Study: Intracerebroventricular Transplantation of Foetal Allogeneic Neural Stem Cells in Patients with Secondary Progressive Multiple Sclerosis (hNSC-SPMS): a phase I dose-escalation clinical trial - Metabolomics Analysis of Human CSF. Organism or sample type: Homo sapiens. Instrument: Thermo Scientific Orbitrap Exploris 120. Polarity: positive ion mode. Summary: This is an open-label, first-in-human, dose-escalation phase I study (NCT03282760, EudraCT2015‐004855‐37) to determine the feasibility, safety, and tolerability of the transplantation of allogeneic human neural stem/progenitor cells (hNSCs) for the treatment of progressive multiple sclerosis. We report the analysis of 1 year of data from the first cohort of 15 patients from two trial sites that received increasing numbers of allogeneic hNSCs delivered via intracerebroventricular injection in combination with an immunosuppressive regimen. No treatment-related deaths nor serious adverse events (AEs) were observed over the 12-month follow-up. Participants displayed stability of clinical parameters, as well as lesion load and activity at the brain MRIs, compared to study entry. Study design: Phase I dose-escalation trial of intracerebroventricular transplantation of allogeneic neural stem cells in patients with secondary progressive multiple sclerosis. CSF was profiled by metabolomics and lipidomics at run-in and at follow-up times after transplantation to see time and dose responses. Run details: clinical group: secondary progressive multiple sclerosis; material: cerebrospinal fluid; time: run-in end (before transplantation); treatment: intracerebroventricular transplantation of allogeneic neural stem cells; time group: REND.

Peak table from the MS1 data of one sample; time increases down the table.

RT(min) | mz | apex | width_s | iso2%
0.02 | 113.0292 | 9.4e4 | 2 | -
0.03 | 138.4800 | 1.9e5 | 4 | -
0.03 | 160.0055 | 6.0e4 | 13 | -
0.03 | 104.0708 | 5.7e4 | 33 | -
0.04 | 181.9950 | 8.0e4 | 2 | -
0.04 | 106.5202 | 6.3e4 | 14 | -
0.04 | 89.0084 | 4.5e5 | 14 | -
0.04 | 125.5357 | 7.8e4 | 4 | -
0.04 | 101.0599 | 7.0e4 | 8 | -
0.05 | 115.9642 | 3.3e5 | 2 | -
0.05 | 306.8948 | 7.5e4 | 5 | -
0.05 | 300.9205 | 5.2e4 | 2 | -
0.05 | 318.9078 | 5.0e4 | 8 | -
0.05 | 90.0072 | 5.1e5 | 11 | -
0.05 | 305.8995 | 3.8e5 | 7 | -
0.05 | 105.0164 | 1.4e5 | 5 | -
0.06 | 113.0295 | 9.1e4 | 2 | -
0.06 | 246.8623 | 8.3e4 | 4 | -
0.06 | 163.9838 | 6.2e4 | 6 | -
0.06 | 140.9812 | 5.9e4 | 2 | -
0.06 | 336.8028 | 5.0e4 | 4 | -
0.06 | 126.9721 | 4.3e5 | 8 | -
0.06 | 167.9985 | 3.2e5 | 7 | -
0.06 | 264.8728 | 1.4e5 | 4 | -
0.06 | 78.5004 | 8.9e4 | 2 | -
0.06 | 114.0216 | 6.8e4 | 5 | -
0.06 | 119.5356 | 6.1e4 | 3 | -
0.06 | 186.0761 | 5.7e4 | 32 | -
0.06 | 153.1274 | 5.0e4 | 33 | -
0.07 | 154.9669 | 2.8e5 | 9 | -
0.07 | 328.9155 | 2.5e5 | 6 | -
0.07 | 117.5302 | 1.7e5 | 4 | -
0.07 | 101.0118 | 1.4e5 | 2 | -
0.07 | 78.9990 | 1.3e5 | 14 | -
0.07 | 67.9959 | 6.8e4 | 4 | -
0.07 | 196.9936 | 5.3e4 | 12 | -
0.07 | 116.0528 | 5.0e4 | 8 | -
0.07 | 105.5201 | 3.2e5 | 17 | -
0.07 | 161.9696 | 2.1e5 | 6 | -
0.07 | 286.8921 | 8.7e4 | 5 | -
0.07 | 181.9957 | 7.4e4 | 3 | -
0.07 | 140.0707 | 5.5e4 | 14 | -
0.07 | 303.9041 | 5.2e4 | 6 | -
0.07 | 72.9372 | 5.0e4 | 10 | -
0.08 | 184.9855 | 9.1e5 | 13 | -
0.08 | 191.0012 | 7.5e4 | 5 | -
0.08 | 288.8925 | 5.8e4 | 5 | -
0.08 | 96.0097 | 5.5e4 | 4 | -
0.08 | 127.9795 | 5.2e4 | 12 | -
0.08 | 171.1016 | 4.9e4 | 3 | -
0.08 | 103.5092 | 5.8e4 | 6 | -
0.08 | 143.9590 | 2.1e5 | 7 | -
0.08 | 122.9639 | 6.1e4 | 8 | -
0.08 | 88.5033 | 4.9e4 | 8 | -
0.09 | 83.0856 | 6.4e4 | 1 | -
0.09 | 100.0140 | 3.5e5 | 15 | -
0.09 | 101.0118 | 1.2e5 | 4 | -
0.10 | 113.0295 | 1.2e5 | 3 | -
0.11 | 158.0029 | 4.6e5 | 10 | -
0.11 | 78.5001 | 6.2e4 | 4 | -
0.11 | 467.8015 | 5.1e4 | 8 | -
0.11 | 119.0295 | 1.7e5 | 2 | -
0.11 | 165.9829 | 9.7e4 | 14 | -
0.12 | 181.9957 | 6.0e4 | 3 | -
0.13 | 107.0199 | 2.1e5 | 29 | -
0.13 | 119.0295 | 1.4e5 | 9 | -
0.14 | 113.0295 | 6.7e4 | 3 | -
0.14 | 115.9642 | 3.1e5 | 2 | -
0.14 | 91.5048 | 2.9e5 | 25 | -
0.14 | 143.9968 | 5.6e4 | 4 | -
0.15 | 94.0120 | 5.4e4 | 4 | -
0.16 | 120.0269 | 5.4e4 | 6 | -
0.16 | 79.4979 | 6.0e4 | 2 | -
0.17 | 101.0116 | 1.2e5 | 1 | -
0.17 | 98.5216 | 4.9e4 | 3 | -
0.17 | 143.9590 | 1.5e5 | 4 | -
0.17 | 338.3419 | 5.4e4 | 32 | -
0.19 | 92.5036 | 5.2e4 | 14 | -
0.19 | 90.5071 | 7.8e5 | 2 | -
0.20 | 113.0294 | 6.4e4 | 2 | -
0.20 | 171.1014 | 5.1e4 | 10 | -
0.21 | 78.5004 | 6.6e4 | 8 | -
0.21 | 112.5198 | 7.5e4 | 5 | -
0.21 | 183.1015 | 5.3e4 | 31 | -
0.21 | 130.9046 | 5.2e4 | 7 | -
0.22 | 88.0232 | 5.8e4 | 9 | -
0.22 | 101.0117 | 1.1e5 | 4 | -
0.24 | 143.9590 | 1.3e5 | 2 | -
0.25 | 113.0294 | 5.4e4 | 4 | -
0.26 | 110.5417 | 5.9e4 | 4 | -
0.26 | 115.9642 | 2.5e5 | 17 | -
0.26 | 87.5058 | 6.5e4 | 4 | -
0.27 | 121.0649 | 4.3e5 | 22 | -
0.27 | 112.5197 | 7.0e4 | 5 | -
0.28 | 98.0162 | 1.2e5 | 16 | -
0.28 | 101.0118 | 1.0e5 | 6 | -
0.28 | 78.5004 | 5.2e4 | 4 | -
0.28 | 333.2908 | 5.1e4 | 28 | -
0.30 | 184.9855 | 5.8e5 | 18 | -
0.30 | 143.9590 | 1.3e5 | 3 | -
